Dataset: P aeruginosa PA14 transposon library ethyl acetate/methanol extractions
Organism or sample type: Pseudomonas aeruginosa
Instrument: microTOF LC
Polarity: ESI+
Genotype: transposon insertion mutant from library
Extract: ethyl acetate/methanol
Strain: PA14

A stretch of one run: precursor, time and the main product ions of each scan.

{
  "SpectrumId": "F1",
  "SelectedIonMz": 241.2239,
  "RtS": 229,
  "mz": [130.0636, 145.0487, 158.0562, 159.0674, 160.0725, 168.0817, 172.0741, 173.0870, 177.0408, 183.0618, 184.0756, 185.0802, 186.0889],
  "rel": [4, 4, 4, 100, 7, 10, 45, 6, 3, 3, 53, 18, 11]
}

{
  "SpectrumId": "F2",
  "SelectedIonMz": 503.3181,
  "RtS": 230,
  "mz": [159.0750, 242.1540, 244.1688, 245.1719, 247.1556, 259.1505, 260.1629, 261.1661, 262.1657, 269.1262, 276.9834, 373.1620, 376.7537, 382.1673],
  "rel": [5, 4, 100, 11, 3, 2, 45, 9, 3, 2, 2, 3, 2, 2]
}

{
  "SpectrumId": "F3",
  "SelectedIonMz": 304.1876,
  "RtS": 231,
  "mz": [89.0393, 146.0482, 154.0584, 158.0555, 159.0646, 160.0683, 162.0497, 172.0759, 173.0854, 174.0565, 175.0588, 184.0787, 186.0520, 188.1006, 198.0922, 199.0905, 202.0849, 203.0619, 213.0877, 223.7840, 225.7526, 226.1262, 245.1035, 265.1462, 286.1819, 287.1866, 288.1806, 304.1889],
  "rel": [4, 4, 4, 8, 18, 9, 6, 10, 4, 4, 7, 12, 9, 5, 7, 5, 5, 4, 5, 4, 6, 4, 4, 4, 100, 13, 9, 6]
}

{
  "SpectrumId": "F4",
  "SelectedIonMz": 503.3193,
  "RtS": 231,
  "mz": [120.0457, 162.0558, 182.0611, 242.1518, 244.1679, 245.1732, 258.1805, 260.1627, 261.1680, 268.9900, 314.1353, 379.2195],
  "rel": [3, 5, 3, 5, 100, 13, 4, 46, 8, 2, 3, 3]
}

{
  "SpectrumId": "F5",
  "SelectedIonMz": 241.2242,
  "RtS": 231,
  "mz": [120.0451, 145.0639, 159.0663, 160.0737, 168.0825, 172.0741, 184.0756, 185.0820, 186.0925, 198.0879],
  "rel": [5, 2, 100, 3, 4, 30, 13, 6, 4, 3]
}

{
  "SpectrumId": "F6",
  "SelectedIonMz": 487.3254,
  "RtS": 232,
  "mz": [86.0930, 159.0628, 186.0925, 210.0236, 216.0990, 224.0892, 241.2271, 242.1552, 244.1649, 245.1755, 260.1685, 261.1772, 288.0067, 296.1439, 307.1029, 315.0736, 316.8525, 342.0816, 393.1606, 404.1307, 418.1403, 465.2376],
  "rel": [6, 9, 5, 6, 7, 12, 10, 9, 100, 20, 52, 8, 13, 5, 6, 11, 5, 6, 10, 7, 7, 5]
}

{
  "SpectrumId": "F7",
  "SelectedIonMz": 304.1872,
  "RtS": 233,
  "mz": [116.0705, 122.0724, 142.9756, 146.0594, 159.0665, 172.0646, 175.0589, 176.0704, 183.0672, 184.0775, 185.0886, 186.0577, 187.0589, 196.0656, 198.0916, 199.1029, 200.1386, 201.0775, 210.0969, 214.0984, 240.1331, 241.2270, 277.2696, 284.1578, 286.1798, 287.1821, 288.1844, 304.1857],
  "rel": [4, 5, 4, 5, 8, 4, 6, 13, 8, 7, 4, 7, 4, 4, 10, 8, 4, 8, 4, 4, 7, 4, 4, 6, 100, 9, 5, 13]
}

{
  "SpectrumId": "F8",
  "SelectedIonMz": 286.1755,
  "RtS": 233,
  "mz": [116.0499, 117.0684, 129.0714, 131.0558, 147.0745, 149.0211, 155.0727, 158.0606, 159.0646, 160.0711, 161.0424, 168.0822, 172.0805, 173.0769, 175.0546, 176.0696, 183.0635, 184.0776, 185.0725, 186.0486, 188.1502, 198.0890, 202.0911, 212.1035, 224.0987, 240.1492, 244.1763, 286.1791],
  "rel": [8, 8, 20, 10, 9, 8, 10, 14, 12, 21, 10, 10, 8, 21, 16, 12, 10, 50, 11, 16, 10, 50, 9, 18, 9, 8, 11, 100]
}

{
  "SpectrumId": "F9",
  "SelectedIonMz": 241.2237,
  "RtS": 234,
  "mz": [132.9746, 140.0488, 154.0742, 156.0903, 158.0635, 158.1837, 159.0665, 160.0440, 172.0749, 173.0853, 182.0798, 184.0729, 185.0848, 187.0851, 199.1029, 239.2413],
  "rel": [4, 6, 5, 6, 4, 5, 100, 5, 40, 5, 4, 28, 20, 4, 5, 5]
}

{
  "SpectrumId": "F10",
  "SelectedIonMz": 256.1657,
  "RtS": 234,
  "mz": [104.0457, 118.0705, 126.9656, 129.0569, 144.0409, 146.0636, 147.0667, 158.0593, 159.0652, 160.0813, 162.0518, 172.0741, 175.0660, 176.0783, 183.0703, 184.0754, 185.0766, 186.0887, 188.0694, 190.0786, 192.0787, 196.1103, 198.1001, 199.1029, 200.1030, 216.1083, 240.1393, 256.1679],
  "rel": [7, 6, 6, 8, 7, 10, 7, 21, 100, 6, 33, 47, 16, 6, 11, 12, 7, 45, 28, 6, 7, 11, 16, 7, 13, 5, 8, 9]
}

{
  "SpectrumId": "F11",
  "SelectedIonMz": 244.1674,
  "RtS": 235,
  "mz": [130.0629, 146.0570, 158.0607, 159.0676, 160.0723, 161.0649, 168.0782, 172.0739, 173.0805, 175.0638, 184.0728, 186.0562, 188.0629, 242.1542, 244.1691],
  "rel": [2, 3, 2, 49, 5, 1, 1, 15, 5, 2, 4, 2, 1, 4, 100]
}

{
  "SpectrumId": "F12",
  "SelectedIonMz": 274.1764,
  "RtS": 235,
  "mz": [95.0868, 130.0582, 131.0705, 136.9957, 144.0697, 146.0608, 158.0623, 159.0672, 160.0675, 161.0749, 162.0510, 172.0779, 173.0771, 174.0511, 175.0605, 176.0594, 183.0667, 186.0876, 187.0893, 188.0736, 189.0782, 197.0845, 198.0845, 203.0892, 212.1118, 249.9371, 257.1533, 272.1968],
  "rel": [11, 17, 11, 14, 13, 20, 23, 61, 13, 16, 19, 39, 23, 12, 100, 12, 22, 48, 11, 33, 17, 13, 16, 14, 11, 12, 16, 27]
}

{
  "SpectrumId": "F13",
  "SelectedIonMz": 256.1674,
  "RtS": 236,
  "mz": [130.0654, 146.0604, 147.0642, 149.0056, 158.0647, 159.0685, 162.0495, 168.0740, 172.0721, 174.0551, 175.0590, 180.0301, 183.0617, 184.0765, 185.0767, 186.0601, 187.0503, 189.0782, 192.0612, 197.1472, 198.0880, 200.0756, 202.0912, 214.1078, 216.0991, 240.1394, 256.1700],
  "rel": [7, 7, 9, 11, 8, 100, 15, 7, 22, 18, 22, 9, 7, 28, 17, 25, 6, 10, 8, 9, 10, 6, 15, 10, 11, 6, 50]
}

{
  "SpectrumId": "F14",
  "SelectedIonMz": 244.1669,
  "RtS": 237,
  "mz": [120.0528, 130.0658, 143.0749, 147.0708, 154.0744, 159.0682, 160.0697, 172.0738, 173.0779, 174.0760, 175.0632, 177.0401, 184.0749, 185.0775, 186.0572, 188.0659, 201.0688, 242.1526, 244.1702],
  "rel": [1, 3, 2, 2, 1, 55, 12, 29, 8, 2, 2, 4, 4, 2, 5, 3, 1, 2, 100]
}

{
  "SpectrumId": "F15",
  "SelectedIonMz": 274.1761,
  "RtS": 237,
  "mz": [106.0645, 147.0660, 158.0637, 159.0697, 160.0711, 162.0523, 172.0728, 174.0670, 175.0628, 176.0754, 178.0613, 183.0701, 184.0723, 186.0930, 187.0941, 188.0706, 189.0697, 198.0930, 200.1047, 202.0770, 203.0985, 214.1185, 229.9768, 230.1456, 248.0164, 256.1732, 272.1951, 274.1780],
  "rel": [4, 3, 3, 33, 6, 16, 12, 3, 32, 4, 3, 4, 6, 15, 3, 3, 7, 7, 5, 4, 3, 4, 3, 3, 3, 3, 18, 100]
}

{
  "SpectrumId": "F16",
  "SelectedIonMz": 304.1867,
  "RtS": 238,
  "mz": [130.0663, 132.0430, 146.0624, 149.0836, 151.0356, 158.0571, 159.0639, 160.0735, 163.0794, 172.0808, 173.0772, 174.0543, 175.0582, 176.0690, 179.0651, 186.0560, 188.0660, 196.0749, 199.0943, 202.0914, 234.0253, 256.1630, 284.1749, 285.1584, 286.1775, 287.1812, 291.1309, 302.1744],
  "rel": [17, 9, 7, 9, 7, 19, 13, 10, 8, 8, 7, 11, 16, 19, 8, 24, 19, 8, 8, 12, 7, 10, 8, 7, 100, 20, 9, 26]
}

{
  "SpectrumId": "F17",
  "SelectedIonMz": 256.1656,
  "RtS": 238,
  "mz": [77.0419, 92.0475, 110.0730, 146.0638, 159.0672, 160.0669, 162.0503, 168.0729, 172.0730, 173.0733, 175.0630, 183.0705, 184.0798, 185.0839, 186.0553, 187.0592, 188.0682, 198.0905, 199.0947, 204.0898, 212.1075, 214.0801, 216.1555, 256.1652],
  "rel": [8, 9, 5, 7, 100, 15, 13, 8, 35, 10, 48, 11, 14, 19, 55, 8, 12, 13, 13, 5, 7, 8, 9, 33]
}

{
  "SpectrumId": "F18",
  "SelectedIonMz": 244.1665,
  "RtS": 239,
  "mz": [120.0448, 144.0828, 146.0576, 158.0558, 159.0672, 160.0759, 168.0738, 169.0503, 172.0751, 173.0802, 175.0643, 184.0743, 185.0752, 186.0536, 198.0878, 217.1213, 242.1544, 244.1672],
  "rel": [3, 2, 3, 5, 61, 6, 2, 1, 15, 2, 7, 5, 5, 6, 3, 3, 4, 100]
}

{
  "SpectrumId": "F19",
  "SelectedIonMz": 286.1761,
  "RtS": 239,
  "mz": [131.0703, 145.0484, 158.0590, 159.0660, 162.0507, 167.0709, 170.0913, 172.0666, 173.0852, 175.0743, 183.0717, 184.0745, 185.0850, 186.0595, 187.0588, 188.0692, 197.0800, 198.0886, 199.0945, 200.0711, 202.0819, 213.1079, 226.1165, 227.1240, 234.9130, 254.1605, 263.0742, 268.1749],
  "rel": [7, 8, 22, 31, 9, 7, 9, 28, 12, 15, 18, 57, 22, 27, 9, 11, 7, 100, 20, 13, 13, 8, 7, 7, 8, 8, 7, 7]
}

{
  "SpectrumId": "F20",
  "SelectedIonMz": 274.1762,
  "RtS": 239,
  "mz": [128.0523, 131.0515, 133.0480, 146.0624, 147.0622, 158.0586, 159.0667, 160.0617, 162.0526, 163.0692, 172.0752, 173.0852, 174.0509, 175.0606, 178.0512, 183.0671, 184.0742, 185.0793, 186.0801, 188.0677, 189.0776, 190.0961, 198.0926, 200.0646, 202.0819, 212.1094, 272.1979, 274.1795],
  "rel": [4, 4, 3, 4, 6, 10, 87, 14, 27, 3, 11, 6, 4, 39, 3, 9, 12, 5, 3, 12, 3, 3, 13, 7, 4, 4, 68, 100]
}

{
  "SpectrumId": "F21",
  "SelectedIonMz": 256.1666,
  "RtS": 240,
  "mz": [93.0652, 118.0566, 134.9886, 146.0574, 147.0616, 156.0818, 158.9943, 159.0672, 160.0650, 162.0550, 167.0682, 168.0738, 172.0751, 173.0805, 175.0614, 184.0769, 184.9550, 185.0781, 186.0581, 188.0705, 189.0780, 195.1206, 198.0927, 200.0701, 204.9462, 216.0894, 240.2675, 256.1687],
  "rel": [12, 7, 10, 19, 11, 10, 10, 100, 13, 10, 26, 11, 73, 35, 68, 45, 12, 12, 43, 25, 12, 9, 20, 11, 8, 10, 8, 50]
}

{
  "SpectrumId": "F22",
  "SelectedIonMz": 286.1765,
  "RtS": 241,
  "mz": [145.0541, 146.0481, 158.0612, 159.0666, 160.0749, 170.0831, 172.0750, 173.0769, 174.0565, 175.0621, 177.0469, 183.0661, 184.0730, 185.0804, 186.0776, 187.0572, 188.0682, 196.0806, 198.0888, 199.0924, 200.0873, 202.0911, 205.9788, 212.1085, 213.1146, 226.1226, 240.1388, 284.1577],
  "rel": [14, 7, 26, 63, 17, 8, 18, 9, 12, 48, 6, 26, 100, 20, 15, 13, 15, 6, 73, 22, 9, 7, 7, 22, 9, 20, 20, 10]
}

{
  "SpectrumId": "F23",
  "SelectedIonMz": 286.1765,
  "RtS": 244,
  "mz": [130.0654, 146.0593, 156.0818, 158.0605, 159.0662, 160.0786, 162.0533, 172.0728, 174.0604, 175.0609, 183.0701, 184.0749, 185.0780, 186.0580, 187.0502, 188.0701, 196.0777, 198.0918, 199.0933, 200.0700, 202.0844, 210.9206, 212.1023, 226.1203, 240.1337, 253.2431, 284.2047, 286.1786],
  "rel": [5, 5, 5, 11, 24, 4, 9, 9, 6, 16, 11, 40, 6, 10, 5, 7, 5, 62, 20, 9, 5, 4, 6, 10, 7, 3, 5, 100]
}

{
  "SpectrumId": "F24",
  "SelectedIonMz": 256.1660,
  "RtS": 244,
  "mz": [117.0546, 118.0636, 122.1006, 125.0623, 130.0612, 147.0668, 159.0673, 160.0626, 168.0784, 170.0600, 172.0774, 173.0780, 174.0520, 175.0630, 177.0067, 184.0748, 185.0835, 186.0623, 188.0716, 189.0782, 198.0916, 199.0896, 200.0696, 202.0911, 202.1546, 212.0778, 242.1586, 256.1699],
  "rel": [4, 4, 3, 3, 7, 3, 100, 6, 9, 4, 34, 13, 8, 43, 3, 38, 19, 25, 3, 4, 9, 4, 7, 3, 3, 4, 4, 26]
}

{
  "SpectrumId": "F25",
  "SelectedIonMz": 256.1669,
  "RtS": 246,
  "mz": [91.0593, 105.0753, 116.8477, 130.0652, 131.0922, 146.0589, 147.0669, 158.0587, 159.0657, 160.0730, 162.0504, 172.0751, 173.0821, 173.9247, 174.0523, 175.0627, 176.0616, 177.0404, 184.0745, 185.0825, 186.0616, 188.0693, 189.0691, 195.1159, 198.0878, 200.0698, 225.0537, 256.1678],
  "rel": [4, 3, 3, 5, 4, 5, 19, 6, 100, 3, 4, 51, 6, 2, 8, 19, 5, 2, 33, 15, 18, 7, 3, 3, 15, 6, 4, 47]
}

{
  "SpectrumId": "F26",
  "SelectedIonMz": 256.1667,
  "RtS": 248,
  "mz": [68.0142, 130.0655, 132.0795, 145.0454, 146.0578, 147.0701, 158.0636, 159.0663, 160.0719, 168.0789, 170.0632, 172.0746, 173.0819, 174.0578, 175.0632, 177.0431, 183.0704, 184.0746, 185.0806, 186.0664, 187.0970, 188.0648, 198.0884, 200.0944, 202.0822, 212.9623, 256.1698],
  "rel": [2, 4, 2, 3, 14, 7, 3, 100, 5, 3, 2, 37, 4, 3, 27, 3, 2, 36, 19, 7, 4, 5, 2, 3, 5, 2, 41]
}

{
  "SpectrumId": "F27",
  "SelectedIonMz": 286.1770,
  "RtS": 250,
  "mz": [132.0483, 144.0494, 145.0518, 158.0606, 159.0677, 160.0699, 162.0553, 167.0745, 172.0747, 175.0585, 176.0704, 183.0678, 184.0747, 185.0828, 186.0849, 188.0697, 196.0700, 198.0919, 199.0942, 200.0789, 201.0802, 202.0868, 212.1057, 226.1261, 240.1391, 269.1719, 270.1866, 286.1783],
  "rel": [5, 7, 6, 15, 100, 10, 22, 4, 54, 11, 8, 17, 55, 18, 24, 11, 8, 50, 9, 5, 8, 9, 13, 5, 14, 5, 7, 92]
}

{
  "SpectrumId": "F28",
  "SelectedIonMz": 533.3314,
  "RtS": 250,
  "mz": [127.0807, 159.0691, 175.0576, 241.0790, 258.1850, 260.1628, 261.1736, 270.1885, 271.1851, 272.1995, 273.2029, 274.1799, 275.1805, 276.1806, 281.1577, 283.1599, 298.1442, 340.9514, 377.8063],
  "rel": [2, 7, 3, 4, 9, 14, 5, 9, 6, 53, 11, 100, 17, 2, 2, 2, 2, 3, 4]
}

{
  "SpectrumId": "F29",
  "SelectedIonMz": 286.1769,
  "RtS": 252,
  "mz": [130.0661, 144.0441, 145.0502, 146.0593, 156.0833, 158.0601, 159.0678, 160.0723, 162.0540, 172.0749, 174.0549, 175.0604, 176.0687, 183.0675, 184.0757, 185.0827, 186.0845, 188.0697, 198.0902, 199.0962, 202.0846, 212.1071, 214.0976, 226.1173, 240.1382, 268.1725, 284.2032, 286.1778],
  "rel": [5, 2, 3, 5, 10, 11, 60, 12, 23, 26, 3, 6, 6, 8, 38, 15, 18, 7, 51, 5, 6, 8, 3, 9, 3, 4, 3, 100]
}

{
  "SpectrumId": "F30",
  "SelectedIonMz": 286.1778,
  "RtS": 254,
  "mz": [146.0580, 158.0591, 159.0674, 160.0678, 162.0549, 167.0745, 168.0754, 172.0768, 175.0602, 176.0674, 183.0658, 184.0740, 185.0815, 186.0842, 187.0871, 188.0724, 197.0842, 198.0906, 199.0950, 200.0695, 202.0855, 210.0905, 212.1057, 213.1134, 226.1208, 240.1440, 270.1855, 286.1791],
  "rel": [4, 13, 52, 9, 17, 3, 3, 16, 8, 6, 13, 37, 13, 10, 3, 5, 5, 47, 13, 3, 3, 3, 9, 3, 5, 6, 3, 100]
}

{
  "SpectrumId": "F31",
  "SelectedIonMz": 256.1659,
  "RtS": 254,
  "mz": [90.0706, 106.0642, 128.0884, 146.0568, 147.0694, 159.0671, 167.1166, 172.0728, 173.0852, 174.0520, 175.0622, 176.0665, 184.0744, 185.0775, 186.0538, 187.0588, 188.0684, 188.9904, 189.0762, 200.0684, 201.0774, 202.1104, 215.0226, 216.0988, 219.1831, 228.1145, 252.9488, 256.1690],
  "rel": [6, 4, 5, 8, 7, 41, 5, 51, 9, 26, 58, 5, 21, 7, 100, 7, 25, 5, 7, 17, 8, 5, 5, 8, 5, 7, 8, 24]
}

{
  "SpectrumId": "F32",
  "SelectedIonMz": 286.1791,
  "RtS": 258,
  "mz": [132.0467, 145.0512, 146.0603, 156.0802, 158.0584, 159.0669, 160.0724, 162.0546, 171.0660, 172.0750, 174.0548, 175.0615, 176.0676, 183.0657, 184.0750, 185.0806, 186.0659, 188.0680, 196.0740, 198.0903, 199.0949, 202.0889, 212.1068, 226.1217, 240.1380, 254.1518, 268.1672, 286.1806],
  "rel": [2, 2, 5, 6, 13, 37, 6, 13, 3, 16, 4, 6, 4, 17, 44, 12, 8, 3, 3, 56, 12, 2, 9, 7, 7, 3, 3, 100]
}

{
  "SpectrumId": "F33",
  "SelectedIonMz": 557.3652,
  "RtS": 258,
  "mz": [159.0667, 160.0732, 172.0888, 184.1498, 185.0885, 186.0924, 198.0968, 202.0819, 245.1233, 254.1567, 258.1454, 270.1830, 271.1884, 272.2001, 273.2006, 274.1789, 284.2006, 286.1770, 287.1852, 288.1995, 289.2007, 290.2066, 293.1677, 295.1026, 298.2179, 313.1417, 442.1449, 554.9982],
  "rel": [9, 4, 5, 5, 5, 5, 4, 5, 7, 4, 5, 100, 20, 66, 15, 7, 9, 89, 29, 16, 10, 5, 4, 4, 6, 4, 4, 5]
}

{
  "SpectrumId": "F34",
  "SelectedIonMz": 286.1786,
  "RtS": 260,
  "mz": [130.0637, 146.0580, 156.0796, 158.0591, 159.0672, 160.0733, 162.0542, 172.0747, 173.0800, 174.0554, 175.0603, 176.0725, 183.0675, 184.0746, 185.0817, 186.0854, 187.0889, 188.0731, 198.0899, 199.0947, 200.0974, 202.0851, 212.1080, 226.1244, 240.1380, 268.1727, 284.1985, 286.1802],
  "rel": [8, 5, 5, 18, 95, 7, 28, 39, 4, 6, 12, 5, 18, 43, 16, 19, 3, 6, 51, 7, 4, 5, 14, 9, 7, 4, 6, 100]
}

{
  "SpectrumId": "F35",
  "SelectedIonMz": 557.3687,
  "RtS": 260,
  "mz": [159.0705, 162.0550, 172.0721, 183.1478, 249.0811, 257.1223, 263.1467, 269.2617, 270.0228, 270.1813, 271.1974, 272.1996, 273.1350, 273.2088, 274.2106, 284.1684, 285.2008, 286.1772, 286.2999, 287.1830, 288.1957, 289.1954, 292.1644, 301.1889, 315.1300, 361.1920, 382.3412, 475.0222],
  "rel": [11, 8, 6, 7, 6, 5, 7, 6, 5, 100, 14, 76, 4, 7, 7, 5, 6, 50, 5, 25, 53, 8, 5, 5, 5, 5, 7, 5]
}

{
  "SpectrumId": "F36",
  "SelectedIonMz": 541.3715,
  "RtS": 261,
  "mz": [157.0393, 168.9757, 170.0546, 187.0850, 200.0574, 252.8880, 256.1115, 258.1557, 269.2562, 269.9991, 270.1836, 270.2945, 271.1868, 272.2006, 273.2041, 274.1895, 285.2008, 286.1787, 288.1904, 290.2066, 405.0279, 421.2741],
  "rel": [3, 4, 3, 3, 4, 3, 3, 3, 5, 3, 100, 4, 17, 98, 6, 11, 3, 6, 3, 4, 4, 3]
}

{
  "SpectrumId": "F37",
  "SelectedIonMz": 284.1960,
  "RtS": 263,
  "mz": [132.0416, 144.0461, 146.0600, 156.0778, 158.0604, 159.0667, 160.0708, 162.0539, 172.0764, 173.0820, 174.0508, 175.0624, 176.0670, 182.0945, 183.0668, 184.0762, 185.0824, 186.0564, 188.0679, 198.0908, 199.0964, 212.1075, 213.1051, 226.1214, 240.1407, 254.1513, 282.1843, 284.1983],
  "rel": [9, 6, 15, 7, 14, 60, 8, 15, 38, 12, 21, 28, 9, 8, 22, 65, 21, 16, 16, 100, 14, 20, 6, 8, 11, 11, 10, 52]
}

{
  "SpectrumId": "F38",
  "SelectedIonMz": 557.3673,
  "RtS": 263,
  "mz": [158.0636, 159.0749, 160.0733, 167.0838, 180.0899, 198.0880, 226.1646, 237.0675, 257.1430, 258.1866, 260.1569, 263.1366, 264.1612, 269.1783, 270.1841, 271.1906, 272.1999, 273.2075, 283.2453, 284.2011, 286.1800, 287.1789, 288.1938, 289.1940, 290.8370, 360.1765, 393.9447, 424.4727],
  "rel": [5, 5, 6, 6, 5, 5, 5, 5, 5, 5, 7, 6, 6, 5, 100, 38, 87, 13, 5, 5, 24, 7, 64, 10, 6, 5, 6, 7]
}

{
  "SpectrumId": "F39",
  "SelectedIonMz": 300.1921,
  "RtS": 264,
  "mz": [132.0428, 142.0701, 146.0510, 156.0425, 158.0590, 159.0703, 160.0619, 172.0756, 173.0824, 175.0566, 176.0647, 184.0704, 185.0852, 186.0854, 188.0693, 197.0818, 198.0897, 199.0939, 200.0574, 201.1046, 203.0891, 212.0993, 216.1052, 229.1073, 240.1445, 283.1808, 298.2164, 300.1929],
  "rel": [9, 7, 7, 6, 22, 47, 14, 45, 19, 8, 9, 12, 6, 30, 19, 9, 16, 13, 9, 7, 7, 7, 7, 8, 13, 8, 100, 57]
}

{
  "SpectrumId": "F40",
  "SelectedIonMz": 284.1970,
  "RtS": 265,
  "mz": [124.0451, 146.0601, 158.0592, 159.0671, 160.0744, 161.0829, 162.0538, 168.0821, 172.0743, 174.0579, 175.0665, 176.0817, 180.0813, 183.0657, 184.0744, 185.0781, 186.0847, 188.0698, 198.0908, 199.0996, 202.0845, 210.0975, 212.1058, 226.1196, 240.1359, 254.1418, 268.1661, 284.1966],
  "rel": [4, 10, 16, 100, 19, 9, 30, 5, 55, 8, 13, 5, 5, 30, 62, 33, 25, 12, 82, 8, 15, 7, 16, 12, 7, 5, 9, 67]
}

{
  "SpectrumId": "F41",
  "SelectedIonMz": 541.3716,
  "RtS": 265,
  "mz": [185.0828, 270.1851, 271.1893, 272.2000, 273.2032],
  "rel": [2, 100, 16, 70, 6]
}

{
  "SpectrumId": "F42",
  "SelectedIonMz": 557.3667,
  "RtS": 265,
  "mz": [116.0705, 159.0699, 173.0769, 185.0802, 245.1093, 263.1261, 270.1860, 271.1900, 272.1989, 273.2089, 274.2148, 284.1992, 285.2043, 286.1750, 287.1852, 288.1956, 289.1996, 295.1903, 295.2670, 344.9523, 348.0134, 367.6779, 368.1425, 383.8509, 397.2407, 406.1449, 503.7856, 510.0282],
  "rel": [3, 4, 2, 2, 4, 2, 94, 15, 100, 8, 3, 7, 4, 19, 11, 74, 10, 2, 3, 3, 3, 2, 2, 2, 2, 2, 4, 2]
}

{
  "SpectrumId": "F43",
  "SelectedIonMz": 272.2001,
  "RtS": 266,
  "mz": [130.0648, 158.0588, 159.0679, 160.0716, 168.0786, 172.0753, 173.0804, 175.0623, 184.0754, 185.0816, 186.0891, 187.0928, 198.0911, 270.1859, 272.2022],
  "rel": [1, 1, 48, 5, 2, 20, 5, 3, 19, 10, 5, 1, 1, 28, 100]
}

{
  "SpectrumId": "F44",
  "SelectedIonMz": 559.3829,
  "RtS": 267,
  "mz": [159.0617, 162.0521, 270.1837, 271.1896, 272.2000, 273.2020, 286.1805, 287.1812, 288.1949, 289.2017],
  "rel": [4, 3, 60, 7, 100, 10, 3, 2, 92, 15]
}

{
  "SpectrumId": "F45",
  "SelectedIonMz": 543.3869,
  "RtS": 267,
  "mz": [258.1455, 270.1824, 271.1869, 272.1999, 273.2056, 286.1813, 288.1960],
  "rel": [2, 47, 14, 100, 18, 2, 4]
}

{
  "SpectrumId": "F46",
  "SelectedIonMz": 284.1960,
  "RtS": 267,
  "mz": [120.0410, 145.0503, 146.0582, 147.0667, 156.0719, 158.0607, 159.0668, 160.0755, 162.0527, 172.0752, 174.0583, 175.0602, 176.0697, 183.0640, 184.0753, 185.0848, 186.0846, 188.0764, 197.0754, 198.0907, 199.0947, 200.0851, 202.0869, 212.1118, 214.0797, 226.1201, 240.1409, 284.1981],
  "rel": [8, 7, 9, 10, 10, 7, 100, 12, 21, 54, 14, 34, 6, 14, 46, 11, 33, 9, 5, 48, 15, 8, 12, 9, 7, 10, 11, 34]
}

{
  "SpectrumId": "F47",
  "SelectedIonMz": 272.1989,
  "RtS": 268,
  "mz": [130.0661, 146.0592, 147.0658, 159.0672, 160.0702, 168.0796, 172.0741, 173.0812, 175.0624, 184.0751, 185.0816, 186.0876, 188.0717, 198.0903, 270.1853, 272.2017],
  "rel": [1, 1, 1, 36, 3, 2, 19, 3, 9, 20, 10, 3, 2, 2, 39, 100]
}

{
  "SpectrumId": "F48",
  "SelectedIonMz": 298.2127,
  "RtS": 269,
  "mz": [136.0052, 145.1022, 146.0712, 147.0822, 156.0823, 159.0680, 160.0777, 162.0551, 172.0738, 173.0770, 174.1022, 175.0616, 183.0739, 184.0743, 185.0754, 186.0960, 196.0745, 198.0931, 202.0639, 209.0916, 210.0943, 212.0607, 214.8264, 240.1355, 256.1728, 271.0742, 296.2014, 298.2149],
  "rel": [5, 5, 5, 5, 5, 60, 17, 9, 68, 18, 4, 11, 5, 9, 8, 5, 4, 13, 6, 4, 8, 4, 5, 5, 4, 5, 15, 100]
}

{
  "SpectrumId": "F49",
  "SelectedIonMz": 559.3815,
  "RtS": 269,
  "mz": [159.0667, 167.1496, 172.1139, 198.0609, 203.0981, 244.1662, 270.1820, 271.1898, 272.1989, 273.2014, 274.1814, 284.2007, 286.1808, 287.1914, 288.1928, 289.1991, 298.2165, 310.1823, 322.0359, 322.8829, 333.3433, 359.9334, 366.2004, 368.0201, 402.0573, 406.1191, 406.9031, 466.1453],
  "rel": [4, 5, 6, 4, 4, 4, 63, 24, 84, 16, 6, 4, 20, 7, 100, 24, 7, 4, 7, 5, 6, 5, 4, 5, 6, 4, 5, 5]
}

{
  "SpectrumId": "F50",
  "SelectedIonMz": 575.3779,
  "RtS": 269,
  "mz": [162.0551, 193.9028, 197.1202, 217.1496, 252.2702, 258.1865, 270.1791, 277.1422, 286.1805, 287.1830, 288.1966, 289.1907, 290.1945, 292.1680, 296.3413, 310.1711, 379.6787, 388.2844, 407.0650, 414.7062],
  "rel": [13, 8, 7, 5, 7, 8, 5, 8, 14, 12, 100, 20, 6, 5, 5, 5, 5, 6, 9, 7]
}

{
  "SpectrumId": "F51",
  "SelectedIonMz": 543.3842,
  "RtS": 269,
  "mz": [155.9788, 175.9905, 186.0838, 214.0797, 245.1134, 270.1857, 271.1859, 272.2000, 273.2032, 274.1828, 284.2007, 286.1734, 287.1742, 289.1869, 315.1980, 386.0144, 431.2361, 453.4616, 453.9504, 487.4529, 489.4110, 491.2459],
  "rel": [3, 4, 3, 3, 3, 40, 16, 100, 13, 4, 3, 3, 3, 3, 2, 4, 3, 3, 3, 5, 2, 3]
}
